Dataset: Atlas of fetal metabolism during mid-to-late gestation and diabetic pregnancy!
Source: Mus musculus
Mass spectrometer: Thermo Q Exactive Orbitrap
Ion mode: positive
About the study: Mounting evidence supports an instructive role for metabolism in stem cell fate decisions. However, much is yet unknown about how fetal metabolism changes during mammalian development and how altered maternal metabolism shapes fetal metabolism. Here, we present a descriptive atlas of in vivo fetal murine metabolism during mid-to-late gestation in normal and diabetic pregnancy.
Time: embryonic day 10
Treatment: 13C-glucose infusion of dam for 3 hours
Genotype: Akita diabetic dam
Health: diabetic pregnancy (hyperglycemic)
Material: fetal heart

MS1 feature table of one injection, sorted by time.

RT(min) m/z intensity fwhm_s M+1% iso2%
1.35 509.279 4.4e5 15 - -
1.35 430.528 4.2e5 11 - -
1.40 292.192 2.6e6 11 26 -
1.40 292.443 2.1e6 11 - -
1.40 290.189 2.1e6 14 48 -
1.40 384.581 2.0e6 14 64 -
1.40 363.237 1.9e6 14 - -
1.40 672.341 1.9e6 19 35 -
1.40 359.482 1.2e6 11 39 -
1.40 973.586 9.6e5 14 74 -
1.40 328.200 9.4e5 11 53 -
1.40 359.733 8.3e5 11 - -
1.40 422.592 8.2e5 11 85 -
1.40 504.362 7.9e5 14 - -
1.40 990.612 7.9e5 14 73 -
1.40 478.974 6.0e5 14 - -
1.40 379.209 5.8e5 17 - -
1.40 403.916 4.6e5 11 94 -
1.40 430.277 4.6e5 11 - -
1.45 504.323 1.3e8 17 31 5
1.45 654.331 7.2e7 14 35 8
1.45 638.336 2.7e7 14 38 8
1.45 351.243 6.4e6 16 59 -
1.45 389.253 5.5e6 14 82 -
1.45 256.850 5.3e6 19 50 -
1.45 637.303 4.9e6 14 34 9
1.45 72.703 4.2e6 14 - -
1.45 487.296 4.1e6 19 29 -
1.45 294.861 3.5e6 11 54 -
1.45 621.309 3.1e6 14 38 -
1.45 434.779 2.6e6 22 47 -
1.45 362.986 2.5e6 11 45 -
1.45 263.684 2.4e6 14 - -
1.45 334.478 2.1e6 14 29 -
1.45 350.206 1.9e6 17 37 -
1.45 702.212 1.8e6 16 67 54
1.45 334.729 1.7e6 11 - -
1.45 801.551 1.7e6 14 54 -
1.45 70.926 1.6e6 14 - -
1.45 628.194 1.6e6 14 56 39
1.45 72.814 1.5e6 14 - -
1.45 776.231 1.1e6 14 78 51
1.45 491.795 1.1e6 17 53 -
1.45 463.782 7.3e5 17 71 -
1.45 405.273 6.9e5 19 - -
1.45 576.369 6.9e5 22 47 -
1.45 427.264 6.7e5 19 85 -
1.45 540.426 6.7e5 19 37 95
1.45 405.524 6.5e5 22 - -
1.45 405.776 6.4e5 25 - -
1.45 71.037 5.4e5 14 - -
1.45 433.782 5.2e5 14 - -
1.45 357.214 4.9e5 14 - -
1.45 434.032 4.9e5 19 - -
1.45 604.471 4.6e5 14 - -
1.49 502.316 7.5e7 16 31 -
1.49 384.771 1.1e7 19 45 -
1.49 485.289 1.0e7 19 32 -
1.49 441.787 5.9e6 19 51 -
1.49 300.198 5.2e6 22 31 -
1.49 768.567 3.2e6 19 50 -
1.49 526.360 2.6e6 19 64 -
1.49 902.580 2.3e6 16 53 28
1.49 583.376 2.1e6 19 75 -
1.49 445.635 2.0e6 19 90 -
1.49 483.646 1.5e6 16 103 -
1.49 391.283 1.5e6 19 21 -
1.49 383.764 1.1e6 19 49 -
1.49 527.336 1.1e6 16 - -
1.49 544.362 1.1e6 19 - -
1.49 419.315 1.0e6 16 31 -
1.49 467.279 8.9e5 16 - -
1.49 350.571 8.3e5 14 59 -
1.49 336.567 7.7e5 22 67 -
1.49 322.193 7.5e5 25 - -
1.49 522.248 7.3e5 14 - -
1.49 506.254 6.1e5 19 - -
1.49 782.570 5.7e5 14 - -
1.49 614.446 5.1e5 16 - -
1.49 498.803 4.8e5 11 - -
1.49 667.949 4.7e5 16 - -
1.49 725.466 4.2e5 16 - -
1.49 374.578 4.2e5 41 - -
1.54 452.321 5.1e7 22 24 4
1.54 466.175 9.7e6 19 22 -
1.54 299.258 6.3e6 19 19 -
1.54 293.190 3.5e6 24 37 -
1.54 468.191 3.4e6 19 22 -
1.54 766.553 3.3e6 22 56 -
1.54 918.575 3.2e6 16 53 19
1.54 916.560 3.0e6 19 65 -
1.54 900.565 2.1e6 13 55 -
1.54 422.347 1.9e6 22 22 -
1.54 450.378 1.8e6 19 24 -
1.54 451.164 1.8e6 22 21 -
1.54 599.389 1.5e6 19 31 -
1.54 498.363 1.2e6 22 - -
1.54 281.247 1.1e6 19 - -
1.54 484.384 1.1e6 19 - -
1.54 280.209 8.8e5 11 - -
1.54 399.250 8.5e5 22 - -
1.54 474.233 8.3e5 19 - -
1.54 556.405 8.3e5 19 - -
1.54 616.462 8.2e5 24 - -
1.54 430.243 6.9e5 19 - -
1.54 419.774 6.5e5 22 56 -
1.54 600.467 6.2e5 16 - -
1.54 758.567 5.1e5 19 - -
1.54 732.547 5.1e5 19 - -
1.54 488.358 5.0e5 22 - -
1.54 464.195 4.9e5 24 - -
1.54 572.436 4.6e5 16 - -
1.54 468.389 4.6e5 16 - -
1.54 730.419 4.4e5 11 - -
1.54 532.384 4.4e5 19 - -
1.54 310.310 4.4e5 13 - -
1.54 364.342 4.4e5 13 - -
1.54 438.378 4.3e5 13 - -
1.54 674.504 4.2e5 14 - -
1.54 658.508 4.2e5 16 - -
1.58 280.263 2.4e8 27 19 2
1.58 282.279 1.0e8 24 20 2
1.58 561.535 3.2e7 22 40 -
1.58 297.290 2.7e7 24 20 2
1.58 563.551 1.8e7 22 39 8
1.58 263.237 8.4e6 27 20 -
1.58 390.321 8.3e6 22 24 13
1.58 256.263 6.7e6 24 18 -
1.58 299.305 5.0e6 24 23 -
1.58 271.226 4.7e6 16 20 -
1.58 537.535 3.2e6 22 42 -
1.58 288.253 3.0e6 16 20 -
1.58 373.294 2.7e6 22 20 -
1.58 375.310 2.5e6 24 25 -
1.58 416.227 2.5e6 19 27 -
1.58 357.299 2.3e6 22 22 -
1.58 286.237 2.0e6 19 - -
1.58 355.283 1.9e6 22 20 -
1.58 330.263 1.9e6 27 - -
1.58 500.379 1.8e6 19 25 -
1.58 392.337 1.8e6 22 22 -
1.58 362.758 1.7e6 27 53 -
1.58 362.289 1.7e6 19 22 -
1.58 426.342 1.6e6 19 - -
1.58 585.373 1.6e6 19 35 -
1.58 313.237 1.5e6 19 - -
1.58 379.247 1.5e6 22 - -
1.58 245.226 1.4e6 27 - -
1.58 336.310 1.3e6 22 - -
1.58 418.243 1.3e6 19 - -
1.58 295.226 1.1e6 24 - -
1.58 292.284 9.8e5 22 - -
1.58 558.421 9.6e5 22 - -
1.58 456.352 9.5e5 22 - -
1.58 253.216 8.9e5 19 - -
1.58 380.337 7.6e5 22 - -
1.58 279.159 7.6e5 24 - -
1.58 668.461 6.7e5 16 - -
1.58 300.253 6.5e5 16 - -
1.58 265.252 6.5e5 22 - -
1.58 764.543 6.5e5 16 - -
1.58 278.185 6.3e5 33 - -
1.58 284.294 6.1e5 16 - -
1.58 514.394 6.1e5 19 - -
1.58 392.769 5.6e5 30 - -
1.58 283.226 5.5e5 16 - -
1.58 424.363 5.5e5 19 - -
1.58 394.353 5.2e5 24 - -
1.58 557.503 5.1e5 19 - -
1.58 525.353 4.9e5 14 - -
1.58 412.326 4.7e5 13 - -
1.58 133.101 4.7e5 30 - -
1.58 149.023 4.6e5 16 - -
1.58 320.316 4.6e5 16 - -
1.58 386.208 4.5e5 13 - -
1.58 408.368 4.4e5 13 - -
1.58 730.533 4.2e5 11 - -
1.58 352.320 4.0e5 11 - -
1.63 404.206 1.5e8 22 26 4
1.63 387.180 4.2e7 22 24 3
1.63 316.320 2.8e7 24 19 2
1.63 559.519 1.6e7 19 36 -
1.63 296.258 1.4e7 22 21 -
1.63 298.274 1.3e7 22 22 -
1.63 243.183 1.1e7 27 28 -
1.63 316.284 7.6e6 27 21 -
1.63 387.192 6.9e6 22 21 20
1.63 442.337 3.2e6 19 19 22
1.63 535.519 2.8e6 22 37 -
1.63 267.122 2.8e6 24 14 -
1.63 382.279 2.6e6 19 21 -
1.63 485.358 2.3e6 22 41 -
1.63 368.300 1.8e6 19 - -
1.63 269.211 1.8e6 16 - -
1.63 440.322 1.8e6 19 17 -
1.63 286.274 1.7e6 24 - -
1.63 418.185 1.4e6 22 - -
1.63 280.279 1.3e6 24 - -
1.63 398.311 1.3e6 19 - -
1.63 285.206 1.3e6 19 - -
1.63 302.232 1.2e6 22 - -
1.63 270.242 1.1e6 22 - -
1.63 310.258 1.1e6 13 - -
1.63 507.488 1.0e6 19 - -
1.63 121.064 1.0e6 22 - -
1.63 105.070 1.0e6 19 - -
1.63 295.274 8.4e5 22 - -
1.63 322.222 8.4e5 13 - -
1.63 105.069 8.4e5 19 - -
1.63 267.195 8.0e5 16 - -
1.63 368.263 7.7e5 16 - -
1.63 300.289 7.7e5 22 - -
1.63 280.139 7.2e5 22 - -
1.63 666.446 6.5e5 22 - -
1.63 282.333 6.0e5 22 - -
1.63 311.221 5.9e5 19 - -
1.63 275.258 5.8e5 16 - -
1.63 272.222 5.8e5 19 - -
1.63 279.232 5.7e5 22 - -
1.63 888.488 5.6e5 16 - -
1.63 283.190 5.5e5 13 - -
1.63 354.284 5.5e5 19 - -
1.63 576.410 5.2e5 16 - -
1.63 300.216 5.0e5 19 - -
1.63 426.305 5.0e5 16 - -
1.63 400.305 5.0e5 19 - -
1.63 184.169 5.0e5 24 - -
1.63 281.101 4.9e5 39 - -
1.63 261.221 4.8e5 19 - -
1.63 70.065 4.8e5 30 - -
1.63 198.185 4.6e5 30 - -
1.63 484.347 4.4e5 11 - -
1.63 354.227 4.3e5 22 - -
1.63 366.284 4.3e5 13 - -
1.63 369.169 4.3e5 24 - -
1.63 315.252 4.0e5 11 - -
1.67 420.201 1.5e7 22 25 4
1.67 278.248 1.2e7 24 20 12
1.67 283.117 1.0e7 22 17 -
1.67 403.175 9.1e6 19 28 6
1.67 314.268 5.3e6 24 21 -
1.67 316.211 5.2e6 19 16 -
1.67 294.242 4.7e6 22 19 -
1.67 384.295 4.6e6 16 23 -
1.67 324.237 3.7e6 16 - -
1.67 296.185 3.3e6 19 18 -
1.67 228.232 3.1e6 22 15 -
1.67 272.185 2.3e6 16 - -
1.67 119.049 2.0e6 22 - -
1.67 310.237 2.0e6 22 24 -
1.67 340.269 1.7e6 19 - -
1.67 434.180 1.6e6 27 - -
1.67 790.378 1.6e6 16 43 -
1.67 282.227 1.5e6 13 - -
1.67 509.503 1.2e6 22 39 -
1.67 265.201 1.0e6 13 - -
1.67 417.154 8.3e5 22 - -
1.67 332.315 8.2e5 24 - -
1.67 385.164 7.1e5 19 - -
1.67 308.206 6.0e5 13 - -
1.67 481.472 5.9e5 16 - -
1.67 479.457 4.8e5 16 - -
1.67 257.174 4.7e5 13 - -
1.67 344.242 4.7e5 22 - -
1.67 890.497 4.5e5 13 - -
1.67 254.248 4.3e5 16 - -
1.67 243.196 4.1e5 19 - -
1.67 274.201 4.1e5 11 - -
1.71 419.169 2.6e7 19 25 4
1.71 436.196 1.5e7 19 24 4
1.71 219.187 1.2e7 16 12 -
1.71 401.159 8.2e6 19 23 -
1.71 326.253 4.6e6 16 17 30
1.71 309.227 3.4e6 16 - -
1.71 266.196 2.3e6 16 - -
1.71 249.169 2.3e6 19 - -
1.71 312.253 2.1e6 24 24 -
1.71 200.201 2.0e6 22 - -
1.71 228.196 1.7e6 22 15 -
1.71 292.227 1.3e6 22 - -
1.71 255.159 1.1e6 16 - -
1.71 288.237 9.3e5 19 - -
1.71 337.200 7.8e5 27 - -
1.71 302.268 6.5e5 24 - -
1.71 293.231 6.1e5 22 - -
1.71 399.143 6.0e5 22 - -
1.71 265.106 5.7e5 19 - -
1.71 197.153 5.6e5 19 - -
1.71 215.164 5.4e5 13 - -
1.71 199.180 5.0e5 16 - -
1.71 111.081 5.0e5 22 - -
1.71 255.195 4.9e5 19 - -
1.71 241.180 4.5e5 19 - -
1.71 544.339 4.5e5 13 - -
1.71 243.159 4.4e5 19 - -
1.71 227.164 4.3e5 19 - -
1.76 288.289 1.6e8 24 18 2
1.76 163.133 1.5e7 13 8 -
1.76 251.185 1.1e7 13 12 6
1.76 180.159 4.7e6 13 8 8
1.76 360.201 2.8e6 13 19 -
1.76 279.093 2.1e6 19 19 -
1.76 268.211 1.7e6 16 - -
1.76 207.159 1.3e6 16 - -
1.76 238.120 1.2e6 16 - -
1.76 496.339 1.2e6 22 31 -
1.76 520.339 1.1e6 19 26 -
1.76 276.232 1.0e6 22 - -
1.76 171.101 1.0e6 27 - -
1.76 469.174 9.8e5 11 - -
1.76 200.164 9.5e5 16 - -
1.76 262.165 9.2e5 16 - -
1.76 229.143 7.5e5 19 - -
1.76 224.185 7.5e5 13 - -
1.76 214.180 7.1e5 19 - -
1.76 183.138 6.4e5 16 - -
1.76 169.122 6.1e5 16 - -
1.76 308.221 4.8e5 24 - -
1.76 260.185 4.6e5 28 - -
1.76 280.387 4.3e5 36 - -
1.76 318.190 4.3e5 25 - -
1.76 209.153 4.1e5 13 - -
1.76 249.148 4.1e5 13 - -
1.81 171.149 6.3e6 14 10 -
1.81 258.279 2.6e6 19 15 -
1.81 186.149 2.1e6 14 - -
1.81 242.175 1.8e6 36 - -
1.81 191.128 1.6e6 13 - -
1.81 244.191 1.6e6 14 - -
1.81 109.101 1.2e6 19 - -
1.81 115.076 1.1e6 19 - -
1.81 199.133 1.0e6 19 - -
1.81 371.326 9.3e5 19 - -
1.81 123.081 9.2e5 19 - -
1.81 280.317 8.8e5 24 - -
1.81 388.253 8.5e5 11 - -
1.81 213.148 8.4e5 22 - -
1.81 181.122 8.4e5 19 - -
1.81 141.091 8.3e5 28 - -
1.81 211.133 7.7e5 19 - -
1.81 304.284 7.6e5 16 - -
1.81 288.276 7.4e5 19 - -
1.81 435.165 7.0e5 14 - -
1.81 231.159 6.9e5 24 - -
1.81 271.177 6.5e5 19 - -
1.81 239.164 5.9e5 19 - -
1.81 227.128 5.8e5 16 - -
1.81 324.201 5.6e5 14 - -
1.81 452.191 5.6e5 14 - -
1.81 198.149 5.3e5 19 - -
1.81 187.133 5.1e5 14 - -
1.81 484.185 5.0e5 11 - -
1.81 266.160 4.9e5 11 - -
1.81 172.169 4.7e5 25 - -
1.81 216.196 4.6e5 19 - -
1.81 365.301 4.4e5 11 - -
1.81 186.112 4.3e5 22 - -
1.81 269.175 4.0e5 16 - -
1.85 241.191 1.3e7 11 13 -
1.85 172.133 9.8e6 19 10 -
1.85 193.143 7.4e6 11 8 7
1.85 230.248 6.0e6 14 15 -
1.85 343.295 4.5e6 14 16 -
1.85 210.170 3.5e6 11 - -
1.85 212.164 1.5e6 19 - -
1.85 450.175 1.5e6 16 26 -
1.85 344.227 1.3e6 8 - -
1.85 155.106 1.2e6 19 - -
1.85 215.128 1.1e6 16 - -
1.85 225.112 7.8e5 14 - -
1.85 433.149 7.7e5 16 - -
1.85 207.101 7.5e5 19 - -
1.85 232.154 5.6e5 19 - -
1.85 224.164 5.4e5 8 - -
1.85 292.211 5.0e5 14 - -
1.85 301.284 5.0e5 14 - -
1.85 221.165 4.9e5 11 - -
1.90 302.196 1.9e7 8 17 -
1.90 135.102 1.4e7 11 7 -
1.90 229.191 5.5e6 11 - -
1.90 190.144 4.7e6 11 9 32
1.90 152.128 3.1e6 11 - -
1.90 158.117 1.9e6 28 - -
1.90 449.144 1.7e6 11 - -
1.90 460.217 1.4e6 11 - -
1.90 170.154 1.0e6 14 - -
1.90 274.165 7.3e5 22 - -
1.90 313.321 7.2e5 25 - -
1.90 271.117 6.7e5 8 - -
1.90 185.117 6.1e5 25 - -
1.90 197.117 6.0e5 22 - -
1.90 288.144 5.9e5 11 - -
1.90 441.332 5.4e5 14 - -
1.90 300.180 4.7e5 27 - -
1.90 228.159 4.5e5 19 - -
1.90 223.154 4.2e5 14 - -
1.94 192.159 7.7e8 11 10 -
1.94 201.159 1.6e8 8 - -
1.94 184.133 1.2e7 11 - -
1.94 256.130 9.1e6 11 - -
